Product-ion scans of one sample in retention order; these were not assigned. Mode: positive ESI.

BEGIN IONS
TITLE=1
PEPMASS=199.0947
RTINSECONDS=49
107.085 181
110.973 198
121.067 208
127.037 181
128.944 251
135.079 191
139.043 215
139.080 238
140.050 369
155.066 231
157.069 191
158.005 215
158.077 268
158.961 188
171.085 258
181.082 278
181.123 238
199.092 999
END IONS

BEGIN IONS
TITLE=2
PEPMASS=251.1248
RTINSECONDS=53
107.082 223
110.057 216
115.045 257
121.100 199
125.099 223
127.054 260
127.079 226
133.104 213
156.093 223
165.130 236
176.119 219
202.087 277
203.086 283
207.140 219
209.074 206
219.105 250
243.104 206
251.123 999
END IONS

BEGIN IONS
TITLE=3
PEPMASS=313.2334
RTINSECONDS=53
110.065 198
121.102 175
139.078 147
151.116 201
155.069 175
174.075 157
180.087 203
183.060 152
183.097 162
199.067 193
199.096 155
219.091 157
235.102 167
245.074 152
251.060 173
257.091 157
311.192 155
313.231 999
END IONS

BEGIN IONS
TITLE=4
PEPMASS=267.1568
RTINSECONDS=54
85.102 156
95.086 104
107.082 163
109.100 107
113.060 112
123.117 104
151.028 134
172.095 104
176.085 121
181.056 134
183.054 107
184.046 109
205.123 217
207.068 134
209.129 121
249.148 113
250.107 110
267.156 999
END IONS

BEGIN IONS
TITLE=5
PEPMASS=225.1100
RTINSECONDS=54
95.050 197
99.043 214
109.100 194
119.067 177
123.077 187
139.080 244
154.041 207
161.096 177
168.071 237
169.042 180
177.083 224
198.136 194
199.046 204
203.021 204
207.139 184
209.123 200
223.094 224
225.112 999
END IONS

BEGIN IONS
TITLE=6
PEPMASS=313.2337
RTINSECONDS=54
137.139 164
151.119 140
162.071 149
173.038 160
181.086 173
183.096 206
189.137 169
208.115 164
210.127 147
220.028 138
235.106 136
251.202 140
253.036 131
255.080 158
255.204 156
273.264 138
291.991 160
313.235 999
END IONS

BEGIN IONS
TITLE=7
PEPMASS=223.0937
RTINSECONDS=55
99.041 98
123.077 108
137.026 208
149.034 96
158.995 103
159.103 91
163.037 118
165.078 115
179.028 106
181.111 96
183.100 93
185.066 113
186.969 101
204.107 94
205.121 101
206.081 113
207.134 142
223.091 999
END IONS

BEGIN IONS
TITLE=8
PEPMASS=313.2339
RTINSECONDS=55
99.118 119
164.056 101
169.093 122
172.090 116
173.061 101
180.089 132
183.096 187
184.104 135
195.067 114
210.141 107
238.142 102
240.125 127
243.107 111
268.164 99
270.994 97
287.197 99
307.022 109
313.235 999
END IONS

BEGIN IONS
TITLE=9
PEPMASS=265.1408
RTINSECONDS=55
86.032 172
115.073 169
121.067 153
127.108 150
130.161 181
136.074 167
151.075 148
167.111 153
169.096 157
171.087 167
173.137 167
187.051 157
194.093 190
206.028 160
212.975 153
224.097 160
248.122 165
265.141 999
END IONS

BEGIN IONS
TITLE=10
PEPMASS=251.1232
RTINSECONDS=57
81.070 187
95.086 148
101.095 200
117.067 154
125.097 151
129.054 239
132.046 187
143.054 172
143.109 156
166.074 156
168.048 213
184.037 180
193.001 166
204.065 166
205.034 190
210.026 161
212.062 156
251.125 999
END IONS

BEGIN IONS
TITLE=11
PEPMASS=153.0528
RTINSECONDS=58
93.037 137
95.048 137
100.041 175
105.066 125
107.085 172
110.053 125
111.017 175
112.029 151
123.119 192
125.006 154
125.057 352
125.093 166
129.018 175
133.046 213
134.062 175
135.043 146
143.061 291
153.051 999
END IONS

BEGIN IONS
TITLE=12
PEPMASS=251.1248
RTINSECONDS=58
136.074 315
157.024 158
163.045 160
170.075 194
173.135 163
174.099 239
190.960 163
193.079 281
206.035 220
209.014 158
215.148 152
216.129 169
232.125 163
233.152 158
235.094 163
235.164 166
249.148 172
251.122 999
END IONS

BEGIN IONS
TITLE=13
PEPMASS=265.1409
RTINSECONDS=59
136.072 184
159.078 165
161.096 193
171.178 196
185.082 190
187.114 168
195.011 152
210.139 177
223.130 174
231.117 215
247.136 199
249.112 349
249.151 177
249.218 159
253.062 184
263.148 224
263.242 209
265.141 999
END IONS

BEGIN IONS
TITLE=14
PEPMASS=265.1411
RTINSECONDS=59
107.070 210
120.054 228
123.088 253
135.074 246
139.108 228
158.077 221
173.096 328
177.121 257
184.070 250
195.998 235
197.116 228
203.135 307
206.069 257
225.118 214
229.115 232
248.114 325
249.140 228
265.138 999
END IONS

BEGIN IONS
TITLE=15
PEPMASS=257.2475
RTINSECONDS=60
89.058 370
97.066 448
107.901 390
139.115 395
155.102 307
157.096 297
165.161 307
177.081 312
181.124 354
193.125 401
197.119 375
211.033 312
215.125 375
238.152 323
239.165 302
239.199 349
241.143 307
257.245 999
END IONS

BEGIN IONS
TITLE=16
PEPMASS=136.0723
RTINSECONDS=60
89.055 488
95.081 418
107.048 318
109.065 387
136.069 999
END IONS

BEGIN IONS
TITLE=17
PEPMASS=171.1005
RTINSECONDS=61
81.066 163
83.084 222
85.065 259
88.948 175
95.044 177
95.086 163
101.023 197
107.087 197
124.072 186
125.077 267
125.988 172
130.007 175
149.038 208
151.070 220
153.090 338
159.071 177
169.099 191
171.099 999
END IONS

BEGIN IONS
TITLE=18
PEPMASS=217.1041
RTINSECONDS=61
81.070 185
95.048 209
111.042 173
111.084 203
125.099 230
152.039 188
161.043 197
174.149 179
176.050 191
177.052 166
181.120 294
183.101 415
185.074 185
190.965 173
199.133 194
200.156 185
201.110 215
217.105 999
END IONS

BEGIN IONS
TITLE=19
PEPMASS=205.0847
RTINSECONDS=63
87.052 578
91.038 526
99.047 561
117.035 570
123.078 552
141.052 491
141.092 999
142.095 534
159.106 491
165.090 508
170.098 728
171.033 622
187.021 578
187.160 552
189.075 631
193.048 508
199.033 666
203.146 552
END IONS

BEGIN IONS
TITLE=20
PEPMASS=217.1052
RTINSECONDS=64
95.081 177
109.096 194
110.099 229
111.040 180
119.085 194
126.055 198
132.048 278
135.118 264
139.078 187
143.047 187
147.079 201
161.071 250
172.095 187
183.100 278
198.074 219
201.113 208
201.190 180
217.104 999
END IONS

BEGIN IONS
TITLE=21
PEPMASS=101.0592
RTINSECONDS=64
79.017 999
83.051 890
83.084 807
88.024 972
END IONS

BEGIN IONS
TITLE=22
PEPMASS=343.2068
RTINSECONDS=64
137.039 103
157.014 88
173.072 100
182.052 94
183.064 149
183.099 999
184.099 169
185.107 103
191.092 128
198.083 108
207.071 121
218.107 93
245.055 88
252.945 106
278.989 102
292.090 105
325.161 102
341.152 97
END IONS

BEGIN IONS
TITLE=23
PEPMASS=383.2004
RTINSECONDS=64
181.048 190
183.098 999
184.106 244
191.064 215
208.106 200
209.084 226
221.073 186
223.098 751
225.110 697
234.101 190
237.073 186
243.052 237
251.058 190
269.201 237
273.172 237
325.032 233
334.149 233
344.653 186
END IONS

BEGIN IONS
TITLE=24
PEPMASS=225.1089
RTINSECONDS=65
95.088 482
123.079 251
127.052 235
127.115 270
135.088 270
143.106 224
149.136 228
151.038 224
163.113 328
167.103 228
171.100 266
182.022 228
182.071 258
183.097 235
189.096 251
206.043 258
207.140 455
225.110 999
END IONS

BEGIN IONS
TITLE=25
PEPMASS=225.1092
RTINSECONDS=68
97.991 224
99.044 224
99.088 217
113.096 224
113.964 210
119.052 309
123.080 359
127.113 405
137.127 217
149.097 242
155.069 224
182.090 260
183.100 228
189.082 274
204.096 213
207.105 267
207.135 235
225.109 999
END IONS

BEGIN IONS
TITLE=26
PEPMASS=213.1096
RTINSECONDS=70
109.064 347
110.107 515
115.039 437
118.041 401
153.093 377
154.058 401
154.132 353
157.084 383
167.111 407
177.052 413
183.032 353
184.994 365
185.938 365
195.100 365
195.126 407
197.113 401
198.083 419
213.108 999
END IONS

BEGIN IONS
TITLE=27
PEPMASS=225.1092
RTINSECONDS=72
95.085 142
97.067 176
99.045 174
109.064 194
127.113 176
135.079 216
144.043 149
155.082 153
158.079 140
161.079 158
165.125 282
167.071 142
179.145 147
201.085 183
203.103 156
207.139 379
209.153 201
225.109 999
END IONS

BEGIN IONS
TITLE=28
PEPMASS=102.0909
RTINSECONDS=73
76.000 101
79.016 676
79.056 104
88.022 507
93.958 266
97.024 241
102.090 999
END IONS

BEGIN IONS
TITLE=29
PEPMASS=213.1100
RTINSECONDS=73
93.071 526
96.052 394
99.053 388
107.023 408
113.060 486
130.095 480
135.079 375
139.075 375
150.067 624
167.072 447
173.046 394
177.062 408
179.102 381
192.995 401
194.074 467
195.137 414
209.134 453
213.108 999
END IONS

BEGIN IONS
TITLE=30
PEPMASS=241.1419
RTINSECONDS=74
114.085 258
117.054 271
133.067 267
151.111 288
181.050 419
181.080 478
183.140 318
191.025 296
193.128 279
198.147 296
201.091 296
201.183 271
205.113 271
209.154 250
215.005 313
218.045 262
223.132 385
241.141 999
END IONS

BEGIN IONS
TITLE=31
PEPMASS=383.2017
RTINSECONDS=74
141.089 269
147.004 340
165.082 278
175.070 282
183.098 905
207.037 318
209.007 287
209.076 291
220.958 300
221.079 291
223.095 999
225.108 484
226.133 336
227.087 408
230.006 269
236.118 291
239.085 278
255.102 305
END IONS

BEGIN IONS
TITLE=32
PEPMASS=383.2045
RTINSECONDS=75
133.104 323
161.048 373
183.096 596
184.104 368
207.102 282
209.080 596
223.094 999
225.074 353
225.108 792
225.146 303
231.087 343
241.050 404
253.005 323
260.058 399
279.151 288
283.065 363
307.064 293
312.105 298
END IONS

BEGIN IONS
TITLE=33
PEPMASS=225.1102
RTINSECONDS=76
99.045 311
109.071 199
121.100 143
126.028 188
140.976 170
149.098 156
161.134 181
171.064 139
175.049 156
189.127 161
192.090 156
198.133 152
199.922 145
204.098 143
207.138 349
207.988 150
209.157 148
225.109 999
END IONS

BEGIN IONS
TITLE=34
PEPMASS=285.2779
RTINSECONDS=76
113.060 727
125.098 565
135.116 565
153.053 636
155.064 605
164.079 787
175.152 626
196.087 676
201.113 696
205.122 545
207.152 686
209.197 676
213.117 686
220.172 545
258.067 615
259.129 575
270.153 605
285.280 999
END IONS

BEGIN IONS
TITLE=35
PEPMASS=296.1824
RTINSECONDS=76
110.028 180
135.118 177
136.082 217
143.104 195
153.090 195
160.138 229
167.044 171
167.076 235
183.100 999
196.031 168
221.046 275
224.084 168
227.079 214
236.761 195
257.245 590
275.255 183
277.216 211
279.234 336
END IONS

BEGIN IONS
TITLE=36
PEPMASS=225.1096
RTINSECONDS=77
95.088 75
99.042 172
113.062 76
114.089 90
127.072 73
127.110 75
149.094 120
178.090 72
183.099 75
189.123 76
191.115 85
192.065 76
206.085 163
207.134 196
209.115 108
209.154 161
219.978 90
225.108 999
END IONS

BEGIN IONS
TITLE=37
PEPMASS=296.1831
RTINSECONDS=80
85.100 206
99.043 197
115.100 218
153.054 184
164.900 212
183.097 999
186.082 206
221.123 246
223.073 206
225.087 255
229.081 181
239.240 184
251.042 227
255.231 181
255.999 203
256.272 227
259.167 304
279.229 270
END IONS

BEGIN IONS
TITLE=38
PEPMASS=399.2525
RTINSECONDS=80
109.110 491
125.101 491
143.109 613
157.103 517
174.146 552
183.099 868
194.981 596
204.164 500
205.043 500
205.094 578
224.096 543
225.113 561
239.088 999
241.096 534
265.148 666
280.066 526
380.150 517
399.251 727
END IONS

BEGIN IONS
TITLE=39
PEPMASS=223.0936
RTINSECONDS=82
81.031 151
99.042 363
112.096 209
127.039 148
137.057 151
143.099 166
159.970 206
163.111 160
165.046 169
166.051 145
173.043 148
181.085 169
182.020 194
183.099 277
192.077 255
203.943 172
220.067 221
223.092 999
END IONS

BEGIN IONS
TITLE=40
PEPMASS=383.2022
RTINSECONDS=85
83.086 415
130.091 380
167.073 360
183.099 744
202.051 465
221.075 370
223.093 999
225.111 529
226.106 504
250.098 340
266.078 375
267.133 405
279.112 305
292.162 305
338.685 330
364.310 315
381.191 310
383.200 340
END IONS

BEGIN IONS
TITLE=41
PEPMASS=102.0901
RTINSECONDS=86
79.018 219
88.022 444
88.086 63
97.025 149
102.091 999
END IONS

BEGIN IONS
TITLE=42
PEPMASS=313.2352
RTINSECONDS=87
97.023 97
99.047 105
149.058 109
160.043 118
165.054 99
183.099 153
185.047 105
193.089 123
199.159 107
203.066 109
211.102 114
219.103 99
251.099 112
275.157 95
295.238 100
296.301 95
311.133 100
313.233 999
END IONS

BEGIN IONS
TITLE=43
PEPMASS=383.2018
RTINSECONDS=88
127.045 197
169.042 213
183.098 593
191.141 193
196.029 245
198.080 187
199.136 184
204.059 216
205.063 193
207.023 216
209.081 245
223.091 590
225.108 999
241.115 206
251.092 213
252.072 332
272.148 193
281.088 216
END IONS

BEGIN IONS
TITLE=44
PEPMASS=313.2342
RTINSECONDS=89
85.106 137
149.024 140
149.061 151
153.090 126
160.093 135
165.128 142
183.096 459
185.058 206
189.126 135
193.078 164
209.048 144
228.102 146
241.165 126
279.162 133
291.078 166
293.202 144
311.154 135
313.235 999
END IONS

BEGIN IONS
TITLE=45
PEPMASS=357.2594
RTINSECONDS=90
95.081 266
97.102 319
173.075 279
181.082 279
183.098 458
185.104 270
195.060 523
196.104 257
197.079 310
197.116 327
201.108 284
237.113 301
257.059 270
292.019 270
321.119 270
321.211 266
355.282 397
357.262 999
END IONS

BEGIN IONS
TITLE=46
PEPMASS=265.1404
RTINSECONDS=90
99.043 190
143.103 220
151.033 175
168.107 232
172.046 175
187.062 202
193.081 202
207.098 175
209.010 187
209.123 256
222.053 229
223.100 171
226.121 180
242.114 217
248.118 171
249.121 187
255.001 196
265.141 999
END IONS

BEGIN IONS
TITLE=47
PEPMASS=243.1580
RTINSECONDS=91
100.991 372
101.059 596
127.119 534
147.076 403
149.097 465
169.997 391
183.098 999
183.170 391
193.045 366
199.079 391
203.140 354
206.146 397
207.141 751
208.159 434
210.044 354
225.136 366
226.142 416
230.094 410
END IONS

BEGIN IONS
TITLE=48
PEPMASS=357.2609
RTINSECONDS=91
141.092 243
143.106 247
153.053 213
153.125 262
167.061 258
181.086 258
183.099 999
193.067 369
196.104 350
197.080 369
216.077 220
223.088 243
271.132 224
281.115 220
317.091 365
333.077 243
355.284 513
357.258 680
END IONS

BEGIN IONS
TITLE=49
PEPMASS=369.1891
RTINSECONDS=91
147.118 231
159.068 307
179.105 287
183.099 999
184.106 243
199.098 235
207.066 263
207.098 279
209.081 868
209.108 255
211.057 406
211.093 418
212.048 251
213.086 354
213.109 223
254.138 370
279.049 267
353.186 231
END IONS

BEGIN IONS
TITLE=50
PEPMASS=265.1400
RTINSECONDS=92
105.076 216
108.035 251
123.079 203
134.048 206
137.090 200
151.077 206
171.111 200
189.964 232
193.031 222
197.053 206
205.131 245
205.199 200
209.115 210
242.055 222
247.138 197
248.114 213
252.145 210
265.137 999
END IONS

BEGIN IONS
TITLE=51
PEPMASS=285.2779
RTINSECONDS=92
99.078 377
109.037 360
127.149 468
153.029 479
167.067 354
167.142 360
172.121 360
178.042 377
191.079 354
198.957 348
200.041 519
215.055 371
217.075 502
221.026 360
225.258 354
266.162 360
283.229 377
285.276 999
END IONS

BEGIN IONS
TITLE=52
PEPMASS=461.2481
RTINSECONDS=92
115.011 180
143.106 189
181.054 164
181.081 194
183.097 935
191.023 169
215.105 141
262.117 137
265.148 251
267.120 246
274.975 153
283.118 160
297.137 150
301.074 164
301.141 999
329.128 146
401.211 153
459.278 139
END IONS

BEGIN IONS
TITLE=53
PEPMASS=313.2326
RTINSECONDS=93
97.066 111
115.098 130
147.120 148
163.085 134
169.093 135
183.099 215
199.073 212
207.138 158
212.178 108
217.036 106
222.139 135
226.082 125
291.082 109
293.962 115
295.197 156
297.147 104
303.923 118
313.233 999
END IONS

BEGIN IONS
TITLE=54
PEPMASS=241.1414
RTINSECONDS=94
86.106 299
110.103 358
121.102 343
123.079 284
125.094 289
139.108 284
150.087 289
166.049 274
181.084 274
183.100 553
188.926 338
195.142 309
201.185 543
218.042 338
223.124 539
225.146 367
229.111 416
241.141 999
END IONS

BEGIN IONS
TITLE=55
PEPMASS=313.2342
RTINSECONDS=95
95.079 121
99.078 128
114.090 125
146.116 143
171.048 128
180.089 136
183.101 190
184.104 171
205.029 134
205.117 166
209.077 123
235.127 128
254.104 128
255.222 147
257.190 141
267.247 119
276.163 134
313.235 999
END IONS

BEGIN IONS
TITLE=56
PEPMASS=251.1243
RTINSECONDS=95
109.104 206
123.086 182
125.063 179
125.093 177
143.107 233
145.967 206
152.078 171
162.084 161
170.056 185
173.056 158
180.144 158
182.909 166
189.055 177
195.103 171
216.144 161
226.935 163
234.107 177
251.123 999
END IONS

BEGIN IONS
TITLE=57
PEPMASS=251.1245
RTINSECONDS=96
102.057 311
112.043 248
151.080 277
154.088 277
155.114 252
157.104 290
159.076 231
163.098 239
168.092 294
179.102 290
184.075 340
206.032 302
213.074 222
230.151 231
233.040 269
235.121 311
247.082 218
251.124 999
END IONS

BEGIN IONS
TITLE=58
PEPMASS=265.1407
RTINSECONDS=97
89.061 373
95.086 360
97.103 331
99.044 313
99.087 313
171.017 308
171.084 303
173.090 331
188.067 299
223.097 313
225.040 294
234.073 360
245.095 294
247.048 303
247.139 303
248.039 355
249.147 831
265.141 999
END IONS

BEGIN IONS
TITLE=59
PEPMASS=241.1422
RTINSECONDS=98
85.100 291
111.044 276
131.111 303
139.113 257
144.958 257
167.075 288
172.038 260
176.093 245
178.127 284
181.083 537
183.097 307
186.087 268
206.123 249
218.046 260
219.194 311
222.053 253
223.047 303
241.141 999
END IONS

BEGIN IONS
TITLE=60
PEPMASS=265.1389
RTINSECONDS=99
95.092 361
99.078 327
125.059 283
129.088 307
149.036 327
151.070 380
158.995 317
171.118 283
183.099 297
192.107 346
194.099 370
198.088 687
203.089 288
208.140 322
229.075 292
229.141 297
241.049 297
265.140 999
END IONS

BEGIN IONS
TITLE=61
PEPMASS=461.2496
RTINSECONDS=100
113.053 135
167.067 126
181.085 126
183.098 981
199.063 128
206.086 196
207.026 124
209.072 133
217.033 135
241.139 146
245.130 128
255.064 141
264.074 144
301.141 999
302.142 250
305.096 124
312.137 144
364.192 174
END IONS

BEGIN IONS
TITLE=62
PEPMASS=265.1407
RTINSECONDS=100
83.085 300
107.064 207
123.077 368
154.048 180
171.082 171
185.006 171
190.076 177
205.057 180
207.102 237
209.036 171
211.024 220
214.137 180
223.129 191
237.070 182
241.050 169
243.049 169
249.148 384
265.139 999
END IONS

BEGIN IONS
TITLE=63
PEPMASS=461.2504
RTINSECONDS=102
119.087 118
123.088 119
161.012 129
182.087 123
183.098 999
184.099 116
187.067 108
199.060 114
205.080 114
268.122 114
297.082 112
301.142 544
302.152 106
305.169 104
329.141 133
350.178 136
383.160 154
444.174 114
END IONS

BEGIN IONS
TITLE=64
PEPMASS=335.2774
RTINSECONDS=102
109.027 297
125.090 283
133.084 273
145.104 292
155.022 283
169.083 288
183.099 292
202.073 316
209.039 283
221.075 283
223.095 485
232.076 400
255.144 278
276.061 283
295.047 335
301.226 311
333.155 302
335.282 999
END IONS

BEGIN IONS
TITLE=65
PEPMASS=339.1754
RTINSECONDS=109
97.995 187
127.043 253
143.071 160
153.066 198
174.958 162
181.084 999
183.098 278
194.995 179
197.034 157
197.084 171
206.089 160
223.103 176
227.088 154
232.031 193
246.146 173
256.110 154
316.182 190
339.171 256
END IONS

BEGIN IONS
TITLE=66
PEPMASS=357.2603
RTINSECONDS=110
93.069 348
163.071 352
171.103 286
179.068 357
181.081 453
182.085 299
183.098 506
197.076 269
199.063 260
223.091 269
241.106 308
259.065 299
259.100 326
281.065 273
298.688 260
355.130 264
355.276 471
357.261 999
END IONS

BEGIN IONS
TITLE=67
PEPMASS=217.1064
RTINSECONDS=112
95.088 222
113.058 178
119.088 225
125.092 171
126.092 187
141.087 181
147.080 187
167.047 178
173.080 999
175.152 174
183.100 190
184.093 184
185.025 184
198.096 231
200.099 203
200.119 178
207.086 174
217.105 786
END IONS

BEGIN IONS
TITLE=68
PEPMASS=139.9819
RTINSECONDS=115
82.027 300
90.028 438
91.057 444
93.031 340
93.067 320
95.085 385
97.064 712
97.993 464
98.954 379
108.996 346
113.098 398
120.030 340
121.030 379
122.073 522
123.077 555
125.032 450
133.977 431
139.981 999
END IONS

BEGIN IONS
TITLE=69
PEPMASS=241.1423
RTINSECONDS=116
95.084 333
109.102 349
111.042 338
123.080 344
179.111 344
183.100 671
185.047 354
187.111 365
188.926 344
197.078 349
201.181 703
209.036 354
218.030 542
221.129 349
223.133 435
225.157 408
239.085 354
241.140 999
END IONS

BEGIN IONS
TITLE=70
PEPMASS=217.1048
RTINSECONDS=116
111.046 308
115.073 283
117.054 338
123.121 388
131.973 293
141.092 323
143.044 328
143.116 283
144.081 298
161.078 318
176.106 303
177.031 303
181.082 288
188.083 313
198.150 591
198.169 388
201.110 308
217.105 999
END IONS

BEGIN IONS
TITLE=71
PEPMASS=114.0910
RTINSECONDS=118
97.066 221
114.091 999
END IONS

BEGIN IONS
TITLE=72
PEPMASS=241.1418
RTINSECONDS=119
98.105 345
99.044 584
99.116 335
109.066 340
125.101 430
129.052 345
149.061 404
149.129 330
165.169 361
167.075 414
181.087 335
181.141 377
200.034 361
207.143 420
208.126 340
223.128 500
225.154 595
241.141 999
END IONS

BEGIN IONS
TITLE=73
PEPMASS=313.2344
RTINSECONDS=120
93.067 137
95.085 102
99.077 80
114.092 86
125.094 82
139.036 80
148.099 98
166.983 80
177.057 84
181.054 79
183.097 159
193.045 79
203.080 79
213.082 102
214.103 86
267.149 84
296.199 101
313.235 999
END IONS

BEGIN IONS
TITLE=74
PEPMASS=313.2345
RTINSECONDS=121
91.051 108
99.081 116
114.092 110
132.103 132
133.065 114
140.116 116
147.120 108
150.023 142
169.122 108
174.044 110
175.110 112
191.114 118
237.098 136
239.052 126
248.133 146
279.132 179
294.214 156
313.235 999
END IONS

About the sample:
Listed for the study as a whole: Homo sapiens, environmental samples
Acquired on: maXis
Preparation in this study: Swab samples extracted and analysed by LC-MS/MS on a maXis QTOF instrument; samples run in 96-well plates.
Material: house wall surface
Data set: Amazon skin and environmental samples
Keywords: Amazon, skin, environment
Accession: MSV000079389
